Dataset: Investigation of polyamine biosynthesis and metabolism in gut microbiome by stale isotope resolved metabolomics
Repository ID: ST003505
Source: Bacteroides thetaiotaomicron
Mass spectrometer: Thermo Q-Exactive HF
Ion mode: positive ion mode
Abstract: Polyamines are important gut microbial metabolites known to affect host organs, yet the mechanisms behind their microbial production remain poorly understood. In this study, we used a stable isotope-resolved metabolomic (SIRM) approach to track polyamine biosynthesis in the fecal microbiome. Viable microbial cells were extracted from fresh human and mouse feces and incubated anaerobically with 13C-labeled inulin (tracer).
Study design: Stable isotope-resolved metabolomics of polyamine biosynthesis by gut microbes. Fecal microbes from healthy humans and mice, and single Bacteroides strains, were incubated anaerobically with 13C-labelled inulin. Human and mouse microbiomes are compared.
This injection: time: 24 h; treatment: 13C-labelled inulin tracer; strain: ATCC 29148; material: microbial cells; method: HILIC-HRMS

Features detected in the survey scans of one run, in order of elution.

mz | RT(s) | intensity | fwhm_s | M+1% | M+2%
408.5421 | 641 | 3.9e5 | 21 | - | -
476.1982 | 642 | 4.3e5 | 14 | - | -
90.0554 | 643 | 1.2e6 | 11 | - | -
229.6215 | 643 | 2.8e5 | 16 | 24 | -
180.0866 | 643 | 1.3e6 | 14 | 9 | 4
343.1610 | 645 | 4.6e5 | 12 | 16 | -
357.1840 | 645 | 3.6e5 | 21 | - | -
248.0876 | 645 | 5.0e5 | 32 | - | -
262.1508 | 646 | 1.7e6 | 17 | 9 | -
118.0864 | 647 | 2.7e6 | 6 | - | -
234.1447 | 647 | 1.5e6 | 16 | 10 | -
352.1660 | 647 | 4.2e5 | 14 | - | -
290.1456 | 647 | 3.6e5 | 22 | - | -
204.0866 | 647 | 3.3e5 | 9 | - | -
380.6767 | 647 | 2.5e5 | 11 | - | -
250.1346 | 647 | 3.9e5 | 18 | 23 | -
258.1100 | 648 | 4.4e5 | 13 | - | -
118.0864 | 649 | 2.6e6 | 2 | - | -
293.6506 | 649 | 4.3e5 | 23 | 34 | -
205.0818 | 650 | 3.1e6 | 17 | 8 | -
86.0605 | 650 | 6.5e5 | 2 | - | -
273.6349 | 650 | 6.1e5 | 14 | - | -
309.0747 | 650 | 2.9e5 | 26 | 17 | -
498.2302 | 650 | 3.9e5 | 12 | - | -
262.1396 | 652 | 6.9e5 | 21 | 12 | -
180.0125 | 652 | 5.0e5 | 17 | - | -
373.9244 | 652 | 3.6e5 | 14 | - | -
193.9880 | 652 | 2.8e5 | 22 | - | -
118.0864 | 652 | 2.4e6 | 3 | - | -
176.9614 | 652 | 1.4e6 | 23 | - | -
329.1566 | 653 | 2.5e6 | 20 | 16 | -
132.0114 | 653 | 1.9e6 | 16 | 4 | 5
304.1612 | 653 | 1.4e6 | 27 | 11 | -
362.1553 | 653 | 7.5e5 | 20 | 17 | -
364.1716 | 653 | 5.3e5 | 23 | - | -
301.1502 | 653 | 3.9e5 | 17 | 13 | -
310.1130 | 653 | 2.6e5 | 18 | - | -
318.1297 | 653 | 2.6e5 | 26 | - | -
296.0974 | 653 | 2.0e6 | 15 | 12 | -
335.0635 | 653 | 3.0e5 | 18 | - | -
498.5646 | 653 | 2.7e5 | 13 | - | -
86.0064 | 653 | 2.6e5 | 16 | - | -
275.1711 | 654 | 5.0e5 | 16 | 15 | -
98.9845 | 655 | 6.6e5 | 14 | - | -
374.0571 | 656 | 6.5e5 | 19 | - | -
278.0633 | 656 | 6.4e5 | 13 | 11 | -
261.0368 | 656 | 5.1e5 | 13 | - | -
233.1131 | 656 | 2.6e5 | 15 | - | -
118.0864 | 658 | 2.7e6 | 6 | - | -
293.0977 | 658 | 1.1e6 | 39 | - | -
181.0950 | 658 | 2.6e5 | 15 | - | -
276.1076 | 658 | 9.7e5 | 11 | - | -
400.1935 | 658 | 3.6e5 | 30 | - | -
204.1342 | 659 | 3.0e6 | 17 | 9 | -
312.1299 | 659 | 2.9e5 | 11 | - | -
464.7275 | 660 | 1.6e6 | 22 | - | -
259.1707 | 660 | 4.8e5 | 17 | 30 | -
275.1460 | 660 | 4.6e5 | 14 | - | -
381.6719 | 660 | 3.0e5 | 11 | - | -
248.1240 | 660 | 2.9e5 | 16 | - | -
310.4884 | 663 | 2.9e5 | 18 | - | -
361.1826 | 663 | 6.8e5 | 20 | - | -
122.0636 | 663 | 4.4e5 | 18 | - | -
114.0916 | 664 | 5.8e5 | 80 | - | -
418.2042 | 664 | 3.3e5 | 17 | - | -
276.1553 | 665 | 1.8e6 | 15 | - | -
310.1540 | 665 | 5.8e5 | 20 | - | -
473.2352 | 665 | 4.6e5 | 15 | 28 | -
338.1744 | 665 | 4.0e5 | 16 | 36 | -
209.6058 | 665 | 3.5e5 | 15 | - | -
160.0426 | 666 | 1.2e6 | 17 | - | -
436.7144 | 666 | 1.0e6 | 16 | 45 | -
465.2288 | 666 | 7.0e5 | 25 | 32 | -
276.1302 | 667 | 3.9e5 | 16 | - | -
291.4786 | 667 | 3.4e5 | 16 | - | -
175.1190 | 667 | 3.0e5 | 17 | - | -
59.0611 | 668 | 1.9e6 | 23 | - | -
191.0662 | 668 | 1.3e6 | 17 | - | -
130.1591 | 668 | 8.8e5 | 66 | - | -
175.0536 | 668 | 4.2e5 | 17 | - | -
300.1552 | 668 | 3.9e5 | 14 | 11 | -
219.1338 | 668 | 3.5e5 | 13 | - | -
118.0864 | 668 | 3.2e6 | 8 | - | -
242.1861 | 668 | 2.1e6 | 34 | - | -
178.0532 | 668 | 1.1e6 | 17 | - | -
491.7565 | 668 | 7.5e5 | 18 | - | -
219.1218 | 668 | 4.8e5 | 15 | - | -
244.1290 | 668 | 4.8e5 | 14 | - | -
176.0376 | 668 | 4.4e5 | 18 | - | -
355.0624 | 668 | 2.9e5 | 22 | - | -
247.1399 | 671 | 2.6e6 | 20 | - | -
317.1453 | 671 | 3.2e5 | 38 | - | -
243.1895 | 671 | 2.9e5 | 28 | - | -
492.2579 | 672 | 4.3e5 | 18 | 41 | -
328.1733 | 672 | 3.0e5 | 14 | 46 | -
248.1433 | 673 | 2.6e5 | 20 | - | -
59.0611 | 674 | 2.1e6 | 4 | - | -
314.0360 | 674 | 1.5e6 | 21 | - | -
208.0274 | 674 | 4.5e5 | 16 | - | -
286.1508 | 675 | 1.9e6 | 16 | - | -
247.1036 | 675 | 5.9e5 | 15 | - | -
365.1796 | 675 | 3.1e5 | 17 | 33 | -
503.5621 | 675 | 2.9e5 | 16 | 73 | -
391.1705 | 676 | 4.4e5 | 14 | - | -
103.1233 | 677 | 2.7e5 | 22 | - | -
398.0683 | 678 | 1.7e6 | 15 | 17 | 8
104.0709 | 679 | 2.2e6 | 6 | - | -
118.0864 | 680 | 3.0e6 | 12 | - | -
347.1672 | 680 | 6.2e5 | 15 | - | -
114.0916 | 681 | 5.7e5 | 10 | 9 | -
290.1457 | 681 | 3.6e5 | 16 | - | -
186.1236 | 681 | 4.6e5 | 19 | - | -
449.1875 | 681 | 4.2e5 | 16 | - | -
176.1029 | 682 | 9.4e5 | 17 | 9 | -
267.0569 | 683 | 4.7e5 | 13 | - | -
180.1495 | 683 | 3.0e5 | 29 | 12 | -
104.0709 | 684 | 2.2e6 | 7 | - | -
59.0611 | 684 | 2.0e6 | 7 | - | -
435.1299 | 684 | 3.2e5 | 13 | - | -
272.1351 | 687 | 1.5e6 | 15 | 12 | 5
365.6954 | 687 | 1.4e6 | 21 | - | -
333.1764 | 687 | 3.9e5 | 16 | 20 | -
386.1779 | 687 | 2.8e5 | 18 | - | -
255.1701 | 692 | 1.2e6 | 25 | 16 | -
151.1229 | 692 | 7.2e5 | 36 | 12 | -
114.0915 | 692 | 5.9e5 | 5 | - | -
366.1970 | 692 | 5.1e5 | 18 | - | -
388.1346 | 692 | 3.2e5 | 14 | 17 | -
519.2289 | 692 | 2.6e5 | 14 | - | -
427.7091 | 694 | 1.5e6 | 25 | 41 | -
684.2550 | 694 | 6.1e5 | 38 | - | -
59.0611 | 694 | 2.2e6 | 6 | - | -
74.0970 | 697 | 3.6e5 | 30 | - | -
341.0469 | 697 | 4.1e5 | 17 | - | -
148.0604 | 697 | 3.3e5 | 50 | - | -
277.1505 | 698 | 5.6e5 | 16 | 11 | -
435.1718 | 700 | 3.9e5 | 15 | 23 | -
319.1134 | 700 | 3.6e5 | 16 | 11 | -
374.0570 | 700 | 7.1e5 | 15 | - | -
279.1590 | 701 | 5.7e5 | 218 | - | -
59.0611 | 704 | 2.4e6 | 4 | - | -
59.0611 | 705 | 2.3e6 | 2 | - | -
120.0657 | 705 | 3.0e5 | 25 | - | -
348.1398 | 706 | 2.0e6 | 15 | 13 | -
329.1565 | 706 | 2.7e5 | 15 | - | -
319.1609 | 707 | 2.9e5 | 21 | - | -
205.1182 | 707 | 2.9e5 | 27 | - | -
355.3679 | 708 | 1.9e6 | 147 | 22 | -
336.3257 | 708 | 9.3e5 | 6 | 22 | -
396.3944 | 708 | 8.6e5 | 127 | - | -
310.3101 | 708 | 7.4e5 | 41 | 20 | -
366.3728 | 708 | 3.6e5 | 29 | 30 | -
381.3836 | 708 | 3.4e5 | 99 | - | -
391.2836 | 708 | 3.1e5 | 6 | - | -
675.6747 | 708 | 3.0e5 | 2 | - | -
334.3099 | 708 | 2.6e5 | 3 | - | -
246.1811 | 710 | 2.9e5 | 19 | 17 | -
377.1300 | 711 | 2.8e5 | 13 | 23 | -
130.0975 | 711 | 5.4e5 | 17 | - | -
101.0794 | 714 | 4.3e5 | 33 | - | -
128.0706 | 714 | 2.7e5 | 11 | - | -
233.1243 | 715 | 1.1e6 | 17 | 10 | -
335.1558 | 715 | 8.6e5 | 24 | 13 | -
114.0916 | 715 | 6.3e5 | 19 | - | -
89.0424 | 719 | 3.6e5 | 5 | - | -
59.0611 | 719 | 2.6e6 | 12 | - | -
104.0709 | 719 | 2.5e6 | 32 | - | -
260.1424 | 720 | 6.0e5 | 20 | - | -
522.2026 | 720 | 3.2e5 | 19 | - | -
263.0805 | 720 | 3.2e5 | 12 | 11 | -
309.1377 | 720 | 6.1e5 | 27 | - | -
262.1395 | 720 | 5.6e5 | 15 | - | -
106.0688 | 720 | 4.0e5 | 6 | - | -
59.0611 | 722 | 2.4e6 | 4 | - | -
86.0605 | 723 | 2.7e5 | 45 | - | -
130.0975 | 723 | 3.8e5 | 19 | - | -
259.0923 | 725 | 5.4e5 | 16 | - | -
59.0611 | 727 | 2.7e6 | 3 | - | -
309.1653 | 727 | 2.2e6 | 21 | - | -
290.1456 | 727 | 1.9e6 | 14 | 9 | -
192.1058 | 727 | 2.6e5 | 13 | - | -
59.0610 | 728 | 2.5e6 | 3 | - | -
191.1025 | 728 | 3.3e6 | 14 | - | -
148.0967 | 728 | 1.6e6 | 26 | - | -
89.0424 | 728 | 7.6e5 | 10 | - | -
130.1590 | 728 | 6.9e5 | 3 | - | -
59.0611 | 729 | 2.8e6 | 5 | - | -
129.0740 | 729 | 6.0e5 | 8 | - | -
304.1612 | 729 | 5.8e5 | 13 | 16 | -
310.1687 | 729 | 3.2e5 | 19 | 17 | -
89.0424 | 730 | 8.9e5 | 2 | - | -
131.0815 | 730 | 7.3e5 | 96 | 12 | -
289.1545 | 730 | 6.7e5 | 27 | - | -
84.0813 | 730 | 3.4e5 | 18 | - | -
114.0916 | 732 | 6.5e5 | 15 | - | -
104.0709 | 732 | 2.7e6 | 19 | - | -
188.1756 | 732 | 2.1e6 | 21 | 10 | -
89.0424 | 732 | 9.6e5 | 6 | 6 | 7
130.1591 | 732 | 7.5e5 | 19 | - | -
263.0872 | 735 | 1.2e6 | 12 | - | -
114.0915 | 735 | 6.6e5 | 4 | - | -
190.1073 | 735 | 5.2e5 | 243 | - | -
172.0603 | 735 | 4.8e5 | 19 | 12 | -
84.0813 | 735 | 3.4e5 | 20 | - | -
59.0611 | 735 | 2.9e6 | 6 | - | -
74.0970 | 735 | 4.1e5 | 16 | - | -
137.1073 | 735 | 3.2e5 | 24 | - | -
106.0688 | 736 | 1.1e6 | 14 | 4 | -
120.0657 | 736 | 2.8e5 | 76 | - | -
74.0970 | 738 | 3.8e5 | 2 | - | -
106.0688 | 738 | 9.0e5 | 3 | - | -
103.1314 | 739 | 3.6e5 | 9 | - | -
214.0907 | 739 | 6.2e5 | 197 | - | -
114.0915 | 741 | 7.0e5 | 12 | - | -
89.0424 | 741 | 6.8e5 | 10 | - | -
248.0763 | 743 | 6.5e5 | 13 | - | -
128.0706 | 743 | 2.9e6 | 7 | - | -
293.0976 | 744 | 6.5e5 | 42 | - | -
192.0501 | 744 | 2.6e5 | 14 | - | -
239.1386 | 745 | 5.1e5 | 286 | - | -
59.0611 | 747 | 2.6e6 | 4 | - | -
103.1314 | 748 | 3.8e5 | 17 | - | -
354.1794 | 748 | 3.4e5 | 15 | - | -
241.1544 | 749 | 6.9e5 | 25 | 14 | -
137.1073 | 749 | 4.4e5 | 41 | - | -
226.1415 | 749 | 3.5e5 | 22 | 21 | -
128.0707 | 750 | 1.8e6 | 4 | - | -
209.1283 | 751 | 7.4e5 | 25 | - | -
226.1678 | 751 | 3.1e5 | 15 | - | -
130.1591 | 751 | 7.8e5 | 29 | - | -
228.1612 | 751 | 3.2e5 | 20 | - | -
185.1073 | 752 | 4.6e5 | 35 | - | -
226.1442 | 753 | 3.1e5 | 17 | - | -
216.6317 | 753 | 4.4e5 | 16 | - | -
128.0706 | 754 | 1.4e6 | 6 | - | -
213.0984 | 754 | 1.0e6 | 279 | - | -
188.1154 | 755 | 9.5e5 | 13 | 19 | -
266.6578 | 756 | 2.8e5 | 14 | - | -
89.0715 | 757 | 1.4e6 | 2 | - | -
227.1519 | 757 | 5.1e5 | 24 | - | -
273.1264 | 757 | 2.9e5 | 23 | 21 | -
114.0915 | 758 | 6.9e5 | 17 | - | -
89.0714 | 758 | 1.4e6 | 21 | - | -
375.2122 | 758 | 2.6e5 | 29 | 26 | -
145.1335 | 760 | 1.3e6 | 7 | - | -
128.0707 | 760 | 9.9e5 | 4 | - | -
59.0611 | 761 | 2.9e6 | 14 | - | -
104.0710 | 761 | 2.4e6 | 3 | - | -
59.0611 | 764 | 2.9e6 | 3 | - | -
145.1335 | 765 | 1.9e6 | 15 | - | -
276.1704 | 765 | 1.0e6 | 29 | - | -
128.0707 | 765 | 8.3e5 | 16 | - | -
59.0611 | 766 | 2.9e6 | 3 | - | -
193.0342 | 768 | 7.0e5 | 14 | 9 | -
59.0611 | 769 | 2.9e6 | 5 | - | -
121.0649 | 770 | 1.2e6 | 5 | - | -
383.7191 | 770 | 1.7e6 | 24 | - | -
175.0236 | 771 | 4.1e5 | 14 | - | -
407.0428 | 772 | 3.3e5 | 13 | 15 | -
238.0920 | 772 | 2.5e6 | 17 | - | -
384.2207 | 772 | 7.2e5 | 22 | - | -
329.6869 | 772 | 2.8e5 | 18 | - | -
104.0709 | 773 | 2.5e6 | 28 | - | -
59.0611 | 773 | 3.3e6 | 2 | - | -
59.0611 | 775 | 3.0e6 | 2 | - | -
206.6536 | 775 | 7.0e5 | 23 | - | -
206.1518 | 777 | 2.8e6 | 23 | - | -
252.1704 | 778 | 2.6e5 | 22 | - | -
90.0918 | 780 | 7.0e5 | 7 | - | -
117.1024 | 780 | 3.1e5 | 11 | - | -
74.0970 | 780 | 5.5e5 | 9 | - | -
242.1609 | 782 | 4.2e5 | 22 | - | -
131.1179 | 782 | 3.8e5 | 4 | - | -
307.0591 | 782 | 3.2e5 | 19 | - | -
131.1179 | 784 | 5.8e5 | 2 | - | -
104.1073 | 786 | 4.4e5 | 3 | - | -
90.0919 | 786 | 1.1e6 | 2 | 6 | -
123.0918 | 786 | 5.7e5 | 84 | - | -
90.0918 | 788 | 1.2e6 | 9 | - | -
131.0815 | 788 | 6.8e5 | 123 | - | -
59.0611 | 788 | 3.0e6 | 11 | - | -
104.1073 | 789 | 1.2e6 | 3 | - | -
295.1221 | 789 | 3.8e5 | 30 | 15 | -
122.0683 | 789 | 8.4e5 | 3 | - | -
176.1473 | 790 | 6.5e5 | 18 | - | -
227.1388 | 790 | 4.6e5 | 25 | - | -
74.0970 | 791 | 6.0e5 | 10 | - | -
59.0611 | 793 | 3.0e6 | 2 | - | -
101.0794 | 793 | 4.8e5 | 77 | - | -
109.1240 | 794 | 2.8e5 | 3 | - | -
114.0915 | 796 | 9.2e5 | 72 | - | -
131.1179 | 796 | 1.9e6 | 15 | - | -
309.1653 | 796 | 1.5e6 | 46 | 15 | -
139.0946 | 797 | 9.8e5 | 30 | 5 | -
104.0710 | 798 | 2.1e6 | 8 | - | -
88.1125 | 798 | 8.5e5 | 18 | - | -
74.0970 | 798 | 6.9e5 | 8 | - | -
90.0918 | 799 | 9.3e5 | 10 | - | -
105.1106 | 799 | 2.2e6 | 2 | - | -
109.1240 | 800 | 1.4e6 | 3 | - | -
122.0683 | 800 | 1.1e6 | 4 | - | -
150.0549 | 800 | 7.3e5 | 29 | - | -
130.1591 | 800 | 7.1e5 | 143 | - | -
475.4254 | 800 | 4.9e5 | 26 | - | -
349.1788 | 800 | 4.1e5 | 27 | - | -
59.0611 | 804 | 3.1e6 | 5 | - | -
103.1314 | 804 | 3.9e5 | 168 | - | -
305.1493 | 804 | 2.9e5 | 21 | - | -
104.1025 | 805 | 8.2e5 | 5 | - | -
153.1022 | 805 | 8.5e5 | 25 | - | -
104.0339 | 807 | 3.4e5 | 2 | - | -
104.4152 | 808 | 3.0e5 | 4 | - | -
104.1805 | 808 | 2.8e5 | 3 | - | -
104.0344 | 809 | 3.3e5 | 3 | - | -
104.0711 | 809 | 1.8e6 | 4 | - | -
104.1031 | 809 | 1.4e6 | 6 | - | -
60.0815 | 810 | 7.4e5 | 7 | - | -
104.0988 | 810 | 3.3e5 | 3 | - | -
242.1497 | 812 | 7.1e5 | 27 | - | -
104.0995 | 812 | 6.2e5 | 2 | - | -
104.1159 | 812 | 3.6e5 | 4 | - | -
104.1030 | 812 | 2.0e6 | 7 | - | -
59.0611 | 813 | 2.8e6 | 4 | - | -
104.1673 | 813 | 2.0e6 | 6 | 8 | -
104.0460 | 813 | 1.8e6 | 6 | 8 | -
104.0336 | 813 | 8.3e5 | 2 | - | -
103.8004 | 813 | 6.2e5 | 16 | - | -
104.4152 | 813 | 5.7e5 | 5 | - | -
104.1817 | 813 | 5.6e5 | 3 | - | -
304.8739 | 814 | 2.6e5 | 5 | - | -
74.0970 | 814 | 9.4e5 | 68 | - | -
104.1134 | 814 | 7.8e5 | 5 | - | -
104.1104 | 815 | 2.4e6 | 10 | - | -
104.1146 | 815 | 5.8e5 | 6 | - | -
103.9889 | 815 | 4.8e5 | 2 | - | -
104.0985 | 815 | 3.4e5 | 1 | - | -
90.0554 | 815 | 2.8e5 | 15 | - | -
411.2266 | 815 | 2.7e5 | 21 | - | -
201.1425 | 815 | 1.2e6 | 24 | - | -
104.0339 | 815 | 4.6e5 | 2 | - | -
238.1548 | 816 | 6.5e5 | 23 | - | -
108.1206 | 818 | 1.5e6 | 19 | - | -
60.0815 | 818 | 1.3e6 | 12 | - | -
59.0738 | 818 | 3.2e5 | 14 | - | -
304.8708 | 819 | 3.1e5 | 2 | - | -
104.0338 | 820 | 8.2e5 | 3 | - | -
104.1795 | 820 | 5.3e5 | 2 | - | -
104.4153 | 820 | 4.9e5 | 11 | - | -
104.0953 | 820 | 3.0e5 | 5 | - | -
104.0968 | 821 | 2.8e5 | 3 | - | -
104.1037 | 821 | 1.6e6 | 3 | 7 | -
251.1605 | 821 | 4.1e5 | 22 | - | -
201.1021 | 821 | 2.5e5 | 25 | - | -
104.0339 | 822 | 7.1e5 | 4 | - | -
105.1134 | 822 | 5.9e5 | 9 | - | -
104.1674 | 823 | 1.3e6 | 3 | - | -
104.0473 | 823 | 1.0e6 | 2 | - | -
103.9887 | 823 | 3.5e5 | 2 | - | -
59.0611 | 824 | 2.9e6 | 6 | - | -
90.0554 | 824 | 2.7e5 | 130 | - | -
118.0864 | 825 | 3.3e6 | 7 | - | -
106.1139 | 826 | 3.7e5 | 6 | - | -
104.1037 | 826 | 1.5e6 | 8 | - | -
104.0340 | 826 | 4.0e5 | 5 | - | -
104.0328 | 827 | 3.8e5 | 2 | - | -
104.1797 | 827 | 3.5e5 | 4 | - | -
104.0474 | 827 | 5.6e5 | 2 | - | -
104.1674 | 828 | 7.3e5 | 5 | - | -
59.0611 | 829 | 3.1e6 | 5 | - | -
104.1115 | 829 | 1.4e6 | 8 | 4 | -
104.0461 | 829 | 7.1e5 | 4 | - | -
108.1207 | 829 | 7.2e5 | 8 | - | -
104.1038 | 831 | 1.1e6 | 3 | - | -
121.0649 | 832 | 2.1e6 | 2 | - | -
359.1871 | 833 | 3.5e5 | 22 | 41 | -
104.0472 | 833 | 5.8e5 | 5 | - | -
121.0649 | 834 | 1.7e6 | 4 | - | -
284.1966 | 834 | 4.9e5 | 152 | - | -
183.1127 | 834 | 4.2e5 | 44 | - | -
104.0711 | 835 | 1.9e6 | 19 | - | -
257.1529 | 835 | 5.4e5 | 158 | - | -
265.1116 | 836 | 8.9e5 | 31 | - | -
306.6765 | 836 | 4.8e5 | 17 | 35 | -
104.1040 | 838 | 5.1e5 | 3 | - | -
101.0794 | 838 | 4.9e5 | 57 | - | -
62.0607 | 838 | 1.0e6 | 4 | - | -
135.0916 | 840 | 3.8e5 | 13 | - | -
357.6928 | 840 | 3.3e5 | 19 | - | -
152.1271 | 841 | 1.8e6 | 21 | - | -
272.6635 | 841 | 3.4e5 | 30 | 32 | -
370.2530 | 843 | 2.5e5 | 20 | 16 | -
59.0611 | 843 | 3.3e6 | 3 | - | -
189.1134 | 843 | 2.5e5 | 20 | 12 | -
114.0916 | 844 | 7.0e5 | 6 | - | -
185.6302 | 844 | 3.5e5 | 23 | - | -
104.1041 | 844 | 2.8e5 | 3 | - | -
109.1241 | 845 | 1.1e6 | 8 | - | -
185.1284 | 845 | 1.5e6 | 23 | - | -
62.0607 | 846 | 2.3e6 | 9 | - | -
59.0611 | 846 | 3.1e6 | 2 | - | -
